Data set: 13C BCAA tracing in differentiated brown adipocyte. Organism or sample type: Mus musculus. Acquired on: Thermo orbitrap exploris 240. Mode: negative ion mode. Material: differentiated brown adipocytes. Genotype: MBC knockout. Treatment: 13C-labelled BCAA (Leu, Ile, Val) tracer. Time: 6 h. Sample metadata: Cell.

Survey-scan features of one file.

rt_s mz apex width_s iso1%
229 166.0146 8.2e4 48 -
229 201.0671 8.2e4 8 -
230 462.2991 5.1e5 4 24
231 132.0295 2.6e5 8 9
231 450.2990 1.3e5 4 -
231 100.0212 7.3e4 45 -
232 301.0891 3.0e5 8 8
232 178.0510 2.9e5 3 -
232 274.0701 2.5e5 11 -
232 276.0672 8.4e4 8 -
232 206.0207 7.8e4 14 -
233 521.2613 1.8e5 3 25
233 499.2792 1.1e5 3 -
233 494.2422 1.1e5 3 -
233 350.0408 8.0e4 11 26
233 585.3526 1.6e5 4 -
233 284.0625 1.4e5 10 -
233 474.0760 1.2e5 10 26
233 255.0472 1.0e5 26 12
233 178.1181 8.0e4 5 -
234 580.3626 4.9e5 3 31
234 193.1097 2.0e5 4 -
234 422.2676 1.8e5 3 -
234 139.9846 1.6e5 4 -
234 224.9622 1.1e5 4 -
234 583.3368 1.0e5 3 -
234 556.3178 9.5e4 3 -
234 434.2674 7.4e4 4 -
234 352.1299 6.1e4 4 -
235 568.3625 2.8e5 4 30
235 117.0103 1.1e5 7 -
236 176.0387 4.5e5 4 -
236 566.3468 9.8e4 4 -
237 557.3212 6.0e5 4 29
237 530.3023 4.4e5 3 24
237 412.1571 1.4e5 8 14
237 353.0583 7.6e4 9 -
237 225.0517 6.9e4 22 -
238 100.0315 6.1e5 12 -
238 346.0459 2.0e5 17 16
238 286.0505 1.7e5 8 18
238 202.0737 1.5e5 12 -
238 500.2784 1.3e5 3 -
238 167.8366 1.2e5 4 -
238 552.3311 7.6e5 4 33
238 480.3097 5.9e5 3 25
238 122.0725 5.0e5 3 -
238 540.3311 4.5e5 4 29
238 342.1303 1.5e5 6 18
238 555.3055 1.4e5 3 -
238 528.2866 1.1e5 3 -
238 543.3054 1.0e5 3 -
238 516.2866 9.1e4 3 -
239 478.2941 5.5e5 3 30
239 190.0544 3.4e5 3 16
239 319.0276 1.2e5 13 -
239 283.0508 1.2e5 18 14
240 466.2940 2.9e5 3 24
240 117.0558 1.5e5 5 -
240 540.3674 1.1e5 3 -
240 215.0328 7.0e4 12 -
241 464.2783 1.2e5 3 -
241 526.3154 1.2e5 3 -
241 180.0336 6.6e4 3 -
242 537.2564 1.1e5 3 -
242 133.0507 9.3e4 6 -
242 177.9993 7.0e4 15 -
242 464.3146 6.5e4 3 -
243 101.0244 8.7e5 34 13
243 485.0920 2.1e5 6 22
243 191.0497 7.0e4 5 -
243 450.2626 8.4e5 4 24
243 224.0678 2.7e5 13 13
243 104.0345 1.2e5 4 -
243 535.2404 9.9e4 3 -
243 438.2626 9.7e4 3 -
243 321.0513 7.0e4 3 -
243 127.0013 6.4e4 44 -
244 438.2990 2.5e5 4 21
244 202.0827 2.1e5 6 -
245 223.0824 1.1e5 6 -
246 325.0892 4.2e5 8 13
246 298.0701 1.3e5 6 13
247 217.0031 5.5e5 29 -
247 225.9267 2.0e5 11 -
247 195.9331 6.4e4 52 -
248 197.0430 7.8e5 23 5
248 92.9280 2.6e5 8 -
248 170.0239 2.5e5 13 -
248 172.0210 8.4e4 12 -
248 163.8403 6.8e4 19 -
248 448.3069 6.3e4 7 38
248 184.9273 6.2e4 7 -
249 110.9758 9.2e5 3 -
249 151.0262 3.6e5 4 -
249 214.0218 8.5e4 3 -
249 190.8594 8.1e4 33 -
249 210.0174 6.6e4 13 -
249 101.9809 6.2e4 14 -
250 80.9652 8.7e5 3 -
250 195.9534 3.3e5 3 -
250 165.9428 3.2e5 3 -
250 244.9408 2.6e5 3 -
250 226.0834 2.3e5 5 10
250 258.0555 1.4e5 7 14
250 321.0513 1.3e5 6 12
250 286.1047 1.1e5 5 -
250 214.9302 1.0e5 3 -
250 246.0303 8.1e4 3 -
250 329.9184 6.4e4 3 -
250 243.8994 6.3e4 27 -
250 280.9311 6.2e4 4 -
251 144.0303 7.1e4 3 -
253 179.0381 1.0e5 8 -
253 160.0422 6.3e4 41 -
254 192.9586 1.1e5 31 -
254 172.9579 1.6e5 39 -
256 272.0349 8.1e4 6 -
257 261.0747 6.3e4 6 -
258 267.0736 7.3e5 5 10
258 217.0031 7.0e5 11 -
258 330.0695 1.4e5 5 11
258 122.0725 1.3e5 5 -
258 285.1193 1.1e5 5 -
258 349.0762 7.3e4 6 -
258 117.0558 6.6e4 5 -
258 225.0981 6.5e4 6 -
259 132.0295 2.2e5 12 -
259 303.0505 8.9e4 5 -
259 163.0612 8.8e4 6 -
260 179.0381 9.6e4 3 -
260 99.0064 6.2e4 24 -
260 143.9915 7.5e4 23 -
261 299.0064 1.1e5 15 -
261 174.9925 8.5e4 21 -
263 179.0561 1.5e5 34 -
264 189.0576 6.6e5 3 -
264 119.9470 4.9e5 25 -
264 92.9280 3.7e5 3 -
264 94.9251 2.3e5 7 -
265 243.9681 3.0e5 4 -
265 244.0263 1.9e5 3 -
265 216.9903 1.4e5 4 -
265 331.0333 7.0e4 5 -
265 92.0344 9.2e5 4 -
265 87.0088 7.8e5 7 12
265 203.0857 7.6e5 5 -
265 203.0868 6.2e5 5 -
265 71.0139 5.5e5 7 9
265 115.0208 4.1e5 6 -
265 307.0351 3.8e5 5 -
265 288.9862 3.7e5 6 -
265 217.0120 3.1e5 6 -
265 190.0522 2.9e5 6 -
265 293.0336 2.4e5 4 -
265 787.2844 2.3e5 4 -
265 287.9898 2.1e5 4 -
265 291.0575 1.7e5 5 -
265 146.9831 1.6e5 4 -
265 488.0918 1.4e5 9 -
265 433.1442 1.4e5 3 -
265 114.0244 1.2e5 5 -
265 270.9756 1.2e5 6 -
265 167.8365 1.1e5 7 -
265 94.0047 8.9e4 57 -
265 125.9001 8.6e4 6 -
265 112.9880 8.5e4 4 -
265 172.0195 7.8e4 7 -
265 192.9983 7.8e4 8 -
266 171.0275 6.0e5 10 9
266 512.3362 4.0e5 3 -
266 277.0244 2.7e5 9 21
266 174.0021 2.5e5 8 -
266 155.0099 1.6e5 4 -
266 261.0468 1.3e5 9 -
266 235.9738 8.6e4 19 -
266 185.0124 7.3e4 8 -
266 157.0772 6.5e4 4 -
267 135.0271 9.8e4 6 -
267 179.0381 9.2e4 8 -
268 189.0577 6.1e5 9 9
268 117.0104 1.8e5 10 -
268 155.9112 8.4e4 9 -
269 89.0272 4.4e5 9 -
269 213.0517 9.7e4 10 -
269 133.0315 9.3e4 7 -
269 224.0791 9.2e4 9 -
270 182.9302 2.8e5 6 -
270 188.0614 1.5e5 10 -
270 121.9441 1.4e5 21 -
270 222.9692 7.0e4 3 -
270 275.0581 6.5e4 3 -
270 330.9192 6.2e4 5 -
271 247.0138 2.1e5 15 -
271 103.0401 1.1e5 4 -
271 231.0362 9.4e4 15 -
272 176.0024 8.6e4 6 -
272 273.0666 7.1e4 2 -
272 244.0262 1.5e5 5 -
272 189.9711 1.3e5 5 -
272 165.9816 1.1e5 5 -
272 127.0013 8.4e4 4 -
272 287.0144 7.7e4 4 -
273 216.9902 2.6e5 5 -
273 214.0156 2.3e5 6 8
273 257.0339 1.2e5 3 -
273 134.0083 1.2e5 4 -
273 133.0159 1.1e5 3 -
273 290.0019 9.7e4 7 -
275 284.0625 4.8e5 7 9
275 257.0436 1.7e5 7 23
275 189.0405 7.8e4 3 -
276 166.0146 6.2e4 19 -
277 205.0710 2.9e5 3 -
277 106.0502 2.4e5 3 -
278 76.0396 5.7e5 3 -
278 273.0665 7.3e4 5 -
278 336.0623 6.5e4 5 -
279 526.1657 3.6e5 4 25
279 219.9776 1.4e5 19 -
279 251.0746 1.2e5 17 -
279 179.0381 9.8e4 11 -
280 299.0064 1.4e5 22 -
280 599.3214 9.0e4 4 38
280 129.0307 7.9e4 40 -
280 102.0278 6.5e4 19 -
281 124.9841 1.4e5 19 -
282 597.3052 1.7e5 5 31
283 242.0784 2.6e5 5 9
284 190.0722 1.0e5 5 -
284 571.2895 1.0e5 4 35
284 179.0381 1.0e5 8 -
285 243.0623 2.5e5 4 10
285 306.0585 8.6e4 5 -
286 569.2737 7.7e4 4 -
287 186.0456 5.9e5 4 8
287 192.9586 1.1e5 15 -
287 170.8333 7.3e4 51 -
287 126.0197 9.4e4 9 -
287 318.1045 7.3e4 7 -
287 208.0399 6.6e4 3 -
289 321.0917 2.4e5 3 -
289 88.0040 1.6e5 3 -
289 144.0303 1.3e5 8 11
290 305.0564 3.3e5 10 -
290 368.0515 2.2e5 7 11
290 194.9059 2.0e5 6 -
291 99.0064 1.2e5 19 -
292 181.0095 8.3e4 9 -
293 143.9915 1.1e5 25 -
293 223.0201 7.5e4 24 -
294 115.0037 7.3e5 13 -
294 116.9725 9.8e4 25 -
294 117.0104 7.4e4 16 -
295 119.9470 2.8e5 24 -
295 170.0239 1.4e5 16 -
297 163.0717 6.2e5 4 -
297 209.9491 3.3e5 3 9
297 190.0722 2.5e5 4 -
297 160.0615 2.3e5 3 -
297 162.0683 6.6e4 3 -
297 180.0416 6.6e4 5 -
297 225.9269 6.2e4 8 -
297 341.0833 6.2e4 9 -
298 187.0420 8.7e5 7 9
298 87.0200 6.8e5 6 -
298 147.0452 6.6e5 2 11
298 246.0749 4.6e5 6 12
298 150.0157 2.3e5 6 -
298 186.0456 2.0e5 7 -
298 92.9280 1.4e5 7 -
298 96.9698 1.4e5 38 -
298 204.0641 1.2e5 5 -
298 165.0690 1.2e5 4 -
298 351.1322 1.1e5 4 -
298 341.0323 1.1e5 7 -
298 276.0661 1.0e5 9 -
298 257.0436 1.0e5 7 -
298 103.0037 9.6e4 13 -
298 260.0595 8.8e4 4 -
298 262.0488 8.1e4 6 -
298 427.1188 7.9e4 3 -
298 275.0346 7.9e4 12 -
298 122.9967 7.4e4 4 -
298 328.0782 6.6e4 10 -
298 171.1157 9.4e5 4 11
298 261.0552 8.1e5 6 11
298 294.0404 2.8e5 5 11
298 261.0414 2.7e5 4 -
298 322.0612 1.9e5 7 15
298 114.9364 1.8e5 16 -
298 224.0678 1.7e5 5 -
298 213.0517 1.7e5 6 12
298 273.0665 1.6e5 6 -
298 336.0623 1.4e5 10 12
298 309.0433 1.4e5 4 -
298 189.0577 1.2e5 5 -
298 256.0941 1.2e5 5 -
298 303.0967 1.2e5 4 -
298 195.0412 1.1e5 5 -
298 222.0304 9.9e4 5 -
298 170.1094 9.1e4 4 -
298 94.9251 8.7e4 7 -
298 263.0385 8.3e4 4 -
298 319.0899 8.3e4 7 -
298 321.0513 8.2e4 12 -
298 116.9345 8.0e4 17 -
298 286.0506 7.9e4 5 -
298 292.0710 7.2e4 4 -
298 526.1655 7.1e4 5 -
298 210.9318 6.7e4 3 -
298 312.9085 6.2e4 3 -
298 330.9192 6.1e4 11 -
299 330.1160 3.4e5 4 8
299 285.0859 3.3e5 5 16
299 256.0595 2.0e5 7 10
299 288.0604 1.2e5 4 -
299 254.1252 1.1e5 5 -
299 429.1544 8.7e4 3 -
299 357.0354 7.9e4 5 -
299 164.0775 7.2e4 6 -
299 154.0891 7.0e4 4 -
300 283.0785 6.7e5 5 10
300 249.0492 8.8e4 8 -
300 306.0835 8.1e4 7 -
300 404.0639 6.5e4 7 -
301 136.1071 7.6e5 3 -
303 383.1305 5.3e5 3 13
303 163.0716 5.3e5 3 -
303 279.0836 4.3e5 3 -
303 295.2044 2.1e5 3 -
303 146.0459 1.7e5 3 -
303 324.0510 1.6e5 10 -
303 144.0303 1.6e5 4 -
303 293.1761 1.5e5 14 -
303 356.1113 1.4e5 4 -
303 376.0996 1.2e5 7 -
303 86.0247 1.2e5 6 -
303 194.0662 1.1e5 5 -
303 235.9537 1.0e5 7 -
303 345.0796 8.3e4 6 -
303 170.8333 8.0e4 5 -
303 212.0905 7.9e4 4 -
304 218.1105 9.0e5 5 -
304 197.0430 6.6e5 33 6
304 294.0970 4.9e5 5 -
304 123.9021 3.9e5 11 -
304 179.0561 3.5e5 13 -
304 285.0941 3.3e5 4 -
304 282.0846 3.1e5 3 -
304 308.0560 2.4e5 5 -
304 232.0955 2.3e5 4 -
304 278.1193 2.0e5 6 -
304 179.0381 1.9e5 22 -
304 371.1900 1.6e5 4 -
304 125.9004 1.6e5 10 -
304 234.0846 1.6e5 4 -
304 172.9579 1.6e5 60 -
304 221.0851 1.6e5 5 -
304 176.1000 1.4e5 5 -
304 316.1711 1.3e5 3 -
304 300.1138 1.2e5 5 -
304 132.8680 1.1e5 5 -
304 355.2123 1.0e5 3 -
304 453.1935 1.0e5 3 -
304 258.0751 8.8e4 4 -
304 208.9346 8.6e4 6 -
304 227.0674 8.6e4 7 -
304 194.9060 7.7e4 6 -
304 127.8974 7.6e4 6 -
304 222.0983 7.2e4 4 -
304 113.0245 7.2e4 20 -
304 377.2070 7.1e4 3 -
304 254.0747 6.5e4 5 -
304 318.0613 6.5e4 5 -
304 360.1216 6.5e4 6 -
304 274.1425 6.2e4 3 -
305 119.9470 2.6e5 7 -
305 209.9492 2.2e5 5 -
305 161.0092 1.7e5 5 -
305 134.8948 1.6e5 5 -
305 201.0881 1.2e5 7 -
305 371.0510 7.7e4 5 -
305 147.9466 7.3e4 27 -
305 270.0524 6.5e4 3 -
306 152.9959 8.7e4 2 -
306 305.0938 7.2e4 4 -
307 330.1157 7.8e5 5 10
307 160.0615 4.7e5 4 11
307 88.0403 3.0e5 3 -
307 303.0966 1.9e5 5 -
308 445.1998 7.5e5 4 19
308 155.0018 6.8e5 40 -
308 202.0725 6.7e5 3 -
308 218.0960 4.6e5 3 -
308 332.0965 4.2e5 4 17
308 318.0289 3.7e5 4 -
308 398.1665 3.0e5 4 -
308 218.0939 2.5e5 3 -
308 202.0705 2.3e5 5 -
